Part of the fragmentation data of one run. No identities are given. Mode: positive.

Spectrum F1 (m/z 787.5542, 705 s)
117.0963	999
175.1374	722
409.2704	548
417.2659	654
446.2882	633
447.2917	494
467.3106	894
475.3076	587
496.3317	536
504.3307	831
505.3356	571
533.3505	622
562.3699	829
563.3754	657
621.4186	549
740.1731	575
740.5081	526
740.8428	560

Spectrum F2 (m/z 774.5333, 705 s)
117.0958	45
380.2488	34
409.2692	37
424.2766	42
438.2921	52
447.2963	33
453.2971	43
467.3125	36
496.3316	34
511.3358	40
525.3546	35
569.3822	35
725.4973	122
725.8344	151
726.1700	107
726.5010	44
737.4996	37
774.5330	999

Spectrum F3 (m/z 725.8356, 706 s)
117.0960	32
380.2505	38
389.2540	39
409.2703	53
438.2912	67
438.7928	29
447.2958	53
467.3122	61
467.8136	33
496.3336	57
496.8352	31
505.3372	46
525.3528	43
554.3733	35
563.3790	40
621.4215	47
679.4623	47
725.8359	999

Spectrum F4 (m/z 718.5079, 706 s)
117.0962	843
157.1264	394
175.1368	682
380.2509	692
389.2536	693
409.2695	999
438.2913	959
447.2950	998
467.3120	926
467.8154	398
496.3318	765
505.3366	821
525.3544	657
554.3782	427
563.3780	666
621.4196	809
679.4630	887
714.9799	579

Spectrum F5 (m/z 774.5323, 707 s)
117.0962	41
424.2761	35
438.2903	39
447.2935	31
453.2974	54
467.3102	32
482.3181	46
496.3336	40
511.3429	36
540.3610	31
569.3818	38
679.4607	34
725.5012	103
725.8361	120
726.1710	67
726.5095	48
737.4986	34
774.5347	999

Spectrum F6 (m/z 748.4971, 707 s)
703.7161	11
725.0735	11
725.5009	999
725.6949	15
725.8356	992
725.9955	14
726.1702	614
726.3306	11
726.5044	328
726.8378	162
727.1737	47
727.5042	12
744.8426	113
745.1798	152
745.5111	102
745.8485	53
746.1830	38
746.5015	12

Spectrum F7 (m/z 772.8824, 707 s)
117.0963	469
175.1379	337
419.2640	246
424.2747	334
438.2924	281
447.2928	311
453.2994	381
467.3128	324
482.3206	332
505.3397	254
511.3411	294
540.3600	294
563.3821	261
725.5023	793
725.8373	999
726.1685	666
737.5038	289
767.5178	267

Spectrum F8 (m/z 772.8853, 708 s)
117.0970	361
395.2564	272
409.2709	293
424.2766	386
438.2912	327
447.2960	275
453.3001	485
467.3127	311
482.3177	285
511.3398	310
540.3599	305
679.4601	333
709.4787	276
725.5059	705
725.8363	999
726.1728	525
726.5054	301
737.5063	311

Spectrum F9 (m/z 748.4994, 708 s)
725.1655	14
725.5031	986
725.6139	13
725.6822	13
725.7316	17
725.8375	999
726.1721	685
726.5075	313
726.8408	155
727.1733	47
727.5118	21
744.4951	15
744.8469	194
745.1835	219
745.5186	131
745.8494	70
746.1776	31
746.5263	16

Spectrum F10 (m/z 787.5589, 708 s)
117.0965	999
175.1376	534
380.2533	517
388.2460	509
389.2556	566
409.2698	635
417.2711	570
438.2915	588
446.2911	894
475.3092	603
504.3337	589
505.3387	547
525.3541	628
533.3532	689
562.3788	593
563.3788	516
679.4611	627
737.5085	699

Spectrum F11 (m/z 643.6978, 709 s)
175.1362	514
177.1188	514
373.2418	461
380.2509	450
409.2719	614
431.2804	446
438.2937	625
447.2947	468
453.2974	527
467.8150	609
489.3253	450
497.3217	492
525.3589	903
570.8727	450
640.4143	999
640.9204	853
641.4234	588
641.9255	729

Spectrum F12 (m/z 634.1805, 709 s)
90.9819	70
158.9697	75
226.9575	125
405.2466	27
438.2875	25
439.3066	29
453.2978	26
460.3061	28
461.2899	30
525.3594	40
533.3606	26
548.3604	33
591.3975	38
606.4114	27
631.1757	25
631.4029	126
632.4246	41
634.1832	999

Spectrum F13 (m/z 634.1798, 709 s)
90.9819	33
115.0805	32
158.9698	82
226.9558	235
388.2467	37
402.2644	40
403.2502	43
431.2789	36
446.2917	31
447.2957	51
475.3051	34
482.3146	34
490.3122	34
496.3321	32
511.3441	38
519.8287	35
631.4017	81
634.1778	999

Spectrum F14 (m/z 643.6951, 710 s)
380.2457	456
389.2528	416
396.2478	519
409.2697	567
431.2784	511
438.2918	604
467.3079	667
496.3310	522
496.8354	511
519.3416	420
525.3539	586
525.8603	436
548.3505	430
554.3794	563
570.3718	466
640.4117	710
640.9178	999
641.4249	836

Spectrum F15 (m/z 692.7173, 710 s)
89.0650	60
117.0958	50
133.0897	57
216.9250	67
226.9558	64
410.2539	52
446.2895	64
461.2917	46
504.3290	69
562.3713	58
569.3841	49
606.4036	51
678.2101	60
689.2133	150
689.4622	124
689.7083	104
690.4562	73
692.7153	999

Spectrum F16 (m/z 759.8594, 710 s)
186.1285	42
409.2694	48
431.2840	55
433.2785	39
438.2891	45
447.2972	38
460.3061	57
467.3121	43
489.3293	63
496.3323	52
518.3438	54
607.4045	37
679.4647	42
740.1768	70
740.5118	77
740.8430	68
741.1779	49
759.8584	999

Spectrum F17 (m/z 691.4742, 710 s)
99.0859	242
117.0961	323
157.1255	263
175.1384	274
226.9576	468
395.2554	235
447.2956	237
482.3161	230
504.3334	251
533.3536	331
577.3844	236
671.4653	315
688.9572	449
689.2076	479
689.4561	999
689.7120	243
689.9615	371
691.4689	321

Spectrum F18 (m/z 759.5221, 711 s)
117.0964	71
157.1274	42
402.2589	59
409.2704	43
431.2827	78
438.2902	61
447.2936	57
460.2989	63
467.3107	59
489.3262	55
496.3323	58
518.3469	52
525.3522	63
621.4227	41
737.5076	41
740.1785	68
740.5110	59
759.5226	999

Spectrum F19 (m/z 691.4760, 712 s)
99.0858	454
117.0958	517
157.1259	380
158.9684	351
175.1384	394
226.9549	363
439.2808	380
446.2890	322
526.3420	341
534.3402	324
548.3647	331
562.3671	359
670.9486	380
671.2043	353
688.9556	644
689.2182	932
689.4521	999
689.7128	373

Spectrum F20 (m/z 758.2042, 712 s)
99.0862	546
117.0960	999
175.1386	617
409.2679	651
431.2822	766
438.2919	763
447.2953	667
460.3028	662
467.3127	716
489.3240	639
496.3328	700
547.3645	555
723.4880	612
737.5024	596
740.1724	610
740.5126	550
755.1885	776
755.5153	631

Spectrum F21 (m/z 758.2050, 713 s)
117.0948	999
175.1377	536
380.2486	520
402.2647	588
409.2702	790
431.2848	578
433.2822	537
438.2897	563
447.2989	571
460.3047	636
467.3126	558
489.3227	691
496.3343	581
518.3466	558
665.4491	537
679.4610	597
723.4869	530
737.5055	558

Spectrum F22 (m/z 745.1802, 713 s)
380.2483	45
389.2533	59
409.2698	51
438.2891	69
447.2945	55
467.3105	91
496.3341	70
525.3563	64
554.3723	53
563.3799	51
621.4200	62
725.5006	471
725.8344	445
726.1713	293
726.5037	135
737.5043	51
741.5121	46
745.1824	999

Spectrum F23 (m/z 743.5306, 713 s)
175.1364	111
389.2530	113
409.2692	157
438.2913	138
447.2972	148
496.3322	131
525.3526	130
621.4205	112
679.4634	120
725.5010	541
725.8353	585
726.1718	273
737.5046	124
740.1764	614
740.5094	999
740.8476	630
741.1802	283
741.5136	137

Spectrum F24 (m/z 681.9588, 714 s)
117.0939	66
403.2549	50
410.2562	49
417.2660	52
446.2905	49
461.2935	49
475.3105	47
504.3282	55
504.8393	44
511.8429	45
519.3315	67
533.8511	58
548.3542	55
584.3897	48
678.4559	124
678.9699	68
679.4419	52
681.9592	999

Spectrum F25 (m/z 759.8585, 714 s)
117.0970	47
157.1275	30
402.2620	49
409.2701	36
431.2832	50
433.2788	34
438.2901	47
447.2962	30
460.3039	32
460.8069	31
467.3111	39
489.3258	42
505.3376	39
518.3467	38
525.3541	38
547.3680	38
737.5021	39
759.8585	999

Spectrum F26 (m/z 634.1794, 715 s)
158.9681	31
175.1381	23
226.9558	119
380.2485	22
381.2464	21
409.2693	34
438.2900	30
460.3053	22
467.3105	24
468.3081	28
496.3334	26
519.3358	29
525.3486	28
577.3676	25
583.3939	26
631.4033	38
632.4092	30
634.1796	999

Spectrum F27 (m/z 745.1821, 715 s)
380.2471	50
409.2689	79
438.2924	96
447.2951	60
467.3123	83
496.3332	77
505.3369	49
525.3545	44
525.8564	48
554.3743	52
621.4196	56
679.4637	65
725.5014	194
725.8367	197
726.1683	123
726.5029	57
737.5052	74
745.1830	999

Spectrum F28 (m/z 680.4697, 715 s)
89.0673	229
117.0970	280
177.1166	294
405.2522	238
424.2747	248
446.2914	346
447.2935	237
475.3057	291
511.3437	226
526.3489	226
677.4100	906
677.4586	424
677.7103	238
677.9517	701
678.2083	500
678.4546	999
678.7054	280
678.9535	248

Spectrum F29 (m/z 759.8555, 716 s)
117.0963	41
402.2620	42
409.2675	43
431.2828	48
433.2786	32
438.2902	43
447.2944	35
460.3035	47
467.3127	35
489.3229	49
491.3198	30
496.3335	37
525.3516	36
547.3634	35
679.4607	33
723.4888	32
737.5039	34
759.8574	999

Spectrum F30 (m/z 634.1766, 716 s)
158.9690	59
226.9543	108
409.2748	19
438.2924	32
447.2899	26
461.2944	29
467.3098	41
467.8164	18
490.3123	18
496.3317	23
496.8341	23
519.3310	20
525.3492	27
554.3740	22
554.8680	23
583.3812	21
631.3998	40
634.1776	999

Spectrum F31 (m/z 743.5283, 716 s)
117.0955	456
389.2534	429
409.2698	557
438.2918	744
447.2934	600
467.3121	659
496.3316	594
505.3328	469
525.3538	509
563.3773	519
621.4231	428
679.4599	550
725.4999	719
725.8374	638
737.5016	594
740.1768	523
740.5060	999
740.8411	439

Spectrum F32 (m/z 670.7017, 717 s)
117.0962	48
417.2679	60
424.2709	51
453.2971	39
475.3063	56
482.3140	64
504.3282	50
526.3414	48
555.3728	38
562.3723	55
577.3770	44
598.4029	38
656.2011	41
664.4440	39
667.1979	116
667.4492	112
667.7016	70
670.7024	999

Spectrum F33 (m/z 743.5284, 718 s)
117.0956	557
380.2477	686
389.2524	647
409.2684	926
438.2899	923
447.2933	691
467.3085	956
467.8126	548
496.3308	999
496.8328	647
505.3336	883
525.3538	740
563.3771	638
621.4191	747
679.4600	661
725.8345	513
737.4984	972
740.5001	845

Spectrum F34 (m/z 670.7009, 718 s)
117.0969	66
226.9534	31
417.2650	39
439.2842	32
446.2886	34
453.2932	33
475.3144	35
482.3170	30
504.3262	42
511.3326	35
519.3364	33
533.3448	31
540.3558	35
591.3929	37
667.1947	81
667.4491	90
667.7022	34
670.7001	999

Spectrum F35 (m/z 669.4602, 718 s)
117.0952	121
158.9683	165
175.1354	125
226.9521	156
410.2570	134
446.2850	111
482.3136	114
526.3447	131
540.3540	111
651.4227	113
665.9551	586
666.2077	999
666.4589	607
666.7079	499
666.9519	406
667.1976	436
667.4408	343
667.7009	240

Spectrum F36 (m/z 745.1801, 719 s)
380.2488	51
389.2522	51
409.2688	74
438.2896	88
438.7921	44
447.2937	60
467.3107	77
467.8125	42
496.3316	73
496.8338	46
505.3356	57
525.3520	62
554.3734	46
583.3945	40
621.4204	54
679.4588	57
737.5030	61
745.1808	999

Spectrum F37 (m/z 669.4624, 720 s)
117.0952	155
158.9686	178
226.9536	344
388.2504	146
446.2868	178
453.2960	136
526.3450	146
555.3661	165
606.3939	138
621.4114	139
665.9562	695
666.2053	985
666.4575	999
666.7072	751
666.9554	444
667.2026	361
667.4538	354
667.6991	214

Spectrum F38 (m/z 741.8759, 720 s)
117.0957	492
380.2491	651
389.2546	507
409.2693	829
438.2906	999
438.7906	440
447.2945	663
467.3109	979
467.8109	499
496.3325	819
505.3364	558
525.3527	827
554.3735	572
563.3758	502
621.4186	558
679.4585	615
737.5022	711
740.2465	440

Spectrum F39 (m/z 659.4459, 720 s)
117.0968	47
133.0920	46
409.2739	63
424.2719	53
446.2901	45
475.3053	50
554.3779	54
555.3665	41
569.3846	41
613.4117	44
645.1894	57
645.4346	50
655.9410	195
656.1880	267
656.4411	289
656.6929	101
656.9401	101
659.4443	999

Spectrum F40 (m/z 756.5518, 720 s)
117.0965	798
389.2537	604
402.2614	796
409.2682	804
431.2813	898
433.2808	618
438.2881	757
447.2939	777
460.3050	882
467.3110	999
489.3254	868
496.3312	799
505.3363	609
518.3430	803
525.3525	730
547.3663	777
679.4614	640
723.4889	603

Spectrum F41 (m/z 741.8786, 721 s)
117.0960	461
380.2481	539
389.2527	489
409.2701	787
438.2894	887
438.7915	402
447.2945	718
467.3120	999
467.8136	407
496.3311	800
496.8333	458
505.3351	582
525.3538	660
554.3741	480
563.3788	461
621.4200	558
679.4621	586
737.5024	655

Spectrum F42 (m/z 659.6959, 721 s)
117.0951	46
226.9554	53
381.2407	45
424.2766	43
439.2816	46
446.2900	50
453.2974	50
475.3044	38
496.3303	41
511.3399	61
562.8679	39
569.3794	46
645.1850	39
655.9473	38
656.1927	73
656.4431	116
656.6980	74
659.6975	999

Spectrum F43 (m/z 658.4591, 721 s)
175.1353	170
438.2830	157
446.2928	179
453.3001	145
467.3125	135
482.3214	145
504.3299	159
511.3367	153
533.3536	139
540.3574	225
554.3748	158
562.3713	151
584.3882	144
655.9429	410
656.1918	999
656.4432	804
656.6913	282
656.9435	175

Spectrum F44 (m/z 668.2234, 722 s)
226.9552	208
395.2541	143
409.2686	164
417.2675	119
424.2732	123
431.2761	119
438.2901	140
453.2894	120
482.3177	122
504.3322	120
525.3544	138
526.3435	146
554.3708	134
583.3882	116
665.9580	577
666.2104	999
666.4573	952
666.7108	465

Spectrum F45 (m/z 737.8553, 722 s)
117.0958	836
175.1367	829
186.1284	457
233.1780	451
313.2024	388
380.2481	677
389.2523	659
409.2704	821
438.2910	687
447.2956	955
467.3114	999
496.3326	766
505.3359	767
525.3550	724
554.3748	392
563.3804	661
621.4190	611
679.4604	842

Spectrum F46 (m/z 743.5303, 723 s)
117.0958	611
175.1369	469
380.2487	539
389.2535	638
409.2708	849
438.2900	999
438.7913	456
447.2935	767
467.3114	962
467.8124	449
496.3316	840
505.3359	719
525.3527	806
554.3735	522
563.3790	563
621.4178	678
679.4606	731
737.5014	835

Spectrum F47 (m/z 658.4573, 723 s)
115.0806	244
117.0955	285
380.2496	241
405.2478	239
467.3104	300
475.3085	232
482.3210	258
490.3178	254
518.3558	258
540.3618	286
554.3757	335
569.3785	295
569.8763	229
655.9383	802
656.1926	999
656.4412	761
656.6965	395
656.9454	301

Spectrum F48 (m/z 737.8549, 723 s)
117.0951	914
175.1366	702
233.1783	498
351.2276	415
380.2493	559
389.2524	775
409.2697	895
438.2897	833
438.7928	421
447.2939	911
467.3114	999
496.3325	907
505.3364	922
525.3542	771
554.3732	535
563.3774	799
621.4189	761
679.4620	742

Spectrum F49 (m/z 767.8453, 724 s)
175.1366	24
226.9545	45
467.3137	22
729.2388	54
729.4850	26
744.8474	999
745.1801	987
745.5165	747
745.8500	446
746.1834	198
746.5174	62
764.1837	80
764.5242	70
764.8556	80
765.1860	34
765.2648	30
765.5214	46
765.8627	21

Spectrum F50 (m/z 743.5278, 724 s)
117.0957	545
175.1367	527
380.2485	528
389.2519	631
409.2693	839
438.2887	999
438.7902	451
447.2936	918
467.3099	956
467.8120	479
496.3311	888
505.3356	735
525.3516	682
554.3727	574
563.3762	674
621.4180	656
679.4593	808
737.5009	918

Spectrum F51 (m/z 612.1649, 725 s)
117.0951	34
133.0887	27
158.9697	29
200.9582	28
216.9311	25
226.9550	56
362.8270	27
380.2434	25
389.2540	28
409.2661	46
417.2609	31
446.8018	30
482.3059	30
496.3319	31
504.8352	35
525.3485	30
553.3748	34
612.1648	999

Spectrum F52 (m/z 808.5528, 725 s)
99.0856	37
175.1370	40
186.1285	42
417.2643	40
438.2894	36
446.2867	42
447.2917	43
453.2950	35
504.3259	55
505.3381	50
562.3719	36
563.3785	37
620.4092	43
759.5210	38
759.8624	42
760.1859	41
795.5433	37
808.5531	999

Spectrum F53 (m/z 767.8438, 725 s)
117.0957	27
226.9547	51
729.2411	27
744.8466	951
744.9667	22
745.1793	999
745.2731	24
745.4334	24
745.5135	768
745.8490	418
746.1823	190
746.5154	35
746.8596	37
764.1867	94
764.5214	78
764.8479	61
765.1865	39
765.5189	37

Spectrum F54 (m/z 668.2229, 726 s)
117.0951	342
175.1368	188
226.9566	223
349.1815	187
389.2484	270
402.2636	190
409.2696	325
460.3057	240
467.3174	258
468.3041	230
496.3333	426
525.3523	353
554.3765	252
583.3974	250
665.9573	557
666.2084	985
666.4551	999
666.7073	552

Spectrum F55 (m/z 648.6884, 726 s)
117.0977	48
157.1264	41
216.9278	49
226.9559	45
380.2482	53
395.2537	43
431.2773	44
447.2947	44
496.3318	42
511.3383	42
533.3517	52
540.3581	47
645.1852	123
645.4279	137
645.6854	79
646.4218	50
646.9250	47
648.6900	999

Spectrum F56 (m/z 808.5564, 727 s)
99.0861	46
117.0960	58
409.2699	41
438.2936	46
446.2895	37
463.2886	36
467.3144	40
475.3093	40
504.3268	42
533.3497	39
533.8503	35
562.3718	40
591.3893	35
679.4612	37
737.5008	36
759.5172	43
759.8624	46
808.5544	999

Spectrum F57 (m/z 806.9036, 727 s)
117.0958	999
175.1370	897
186.1273	539
409.2694	530
417.2682	755
438.2854	693
447.2950	579
467.3079	622
475.3088	575
504.3327	699
505.3359	547
525.3531	586
533.3525	611
562.3720	626
620.4109	561
679.4590	578
737.5004	660
795.5473	624

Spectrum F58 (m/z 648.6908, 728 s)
117.0965	41
405.2502	39
417.2646	47
424.2797	51
438.2878	90
467.3148	40
475.3010	42
482.3157	53
504.3352	50
525.3447	40
540.3635	71
562.3707	45
569.3782	41
627.4177	37
645.1865	52
645.4313	64
646.9323	65
648.6879	999

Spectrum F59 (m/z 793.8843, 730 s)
117.0960	49
157.1283	41
175.1372	57
389.2515	36
424.2755	55
438.2915	45
447.2939	46
453.2998	49
467.3128	52
482.3183	46
496.3331	37
511.3350	43
569.3789	44
744.8492	61
745.1864	71
745.5195	58
767.5152	35
793.8815	999

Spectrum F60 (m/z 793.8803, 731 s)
117.0961	49
175.1381	41
380.2507	46
395.2563	46
419.2624	35
424.2765	51
453.2955	41
467.3108	39
482.3194	38
496.3324	46
511.3367	45
540.3586	40
569.3792	36
709.4720	35
744.8477	71
745.1835	74
745.5176	60
793.8807	999

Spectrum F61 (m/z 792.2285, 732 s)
99.0863	347
117.0955	452
175.1365	367
409.2725	308
419.2629	325
424.2773	361
438.2903	407
453.2958	465
467.3129	369
482.3162	462
511.3376	402
540.3564	323
563.3789	350
744.8514	800
745.1821	999
745.5177	731
745.8535	303
767.5126	319

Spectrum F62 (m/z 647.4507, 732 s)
81.0371	465
175.1407	489
374.2237	452
417.2643	428
429.2838	424
438.2829	421
447.3006	465
452.2849	404
467.3137	417
489.3293	452
490.3114	486
518.3443	565
577.3775	507
637.4187	445
644.9313	462
645.1832	999
645.4468	756
645.6926	476

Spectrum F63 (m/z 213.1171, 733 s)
119.0658	35
172.0902	35
173.0987	156
198.0940	25
213.1177	999

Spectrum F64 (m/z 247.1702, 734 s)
83.0666	22
107.0652	61
124.0597	11
124.0920	999
125.0949	53
148.0912	205
149.0930	19
165.1174	121
189.1186	37
206.1456	11

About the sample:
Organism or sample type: Mus musculus
Acquired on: impact
Time: day 35 post-infection
Health: Chagas disease (infected)
Latitude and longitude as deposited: 32.84 N, 117.26 W
Infection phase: post
Material: feces
Treatment: Trypanosoma cruzi infection (CL+Luc)
Method: LC-MS C18 positive ESI, maXis Impact
Extract: 50% methanol
Tags: Chagas, fecal, Trypanosoma cruzi
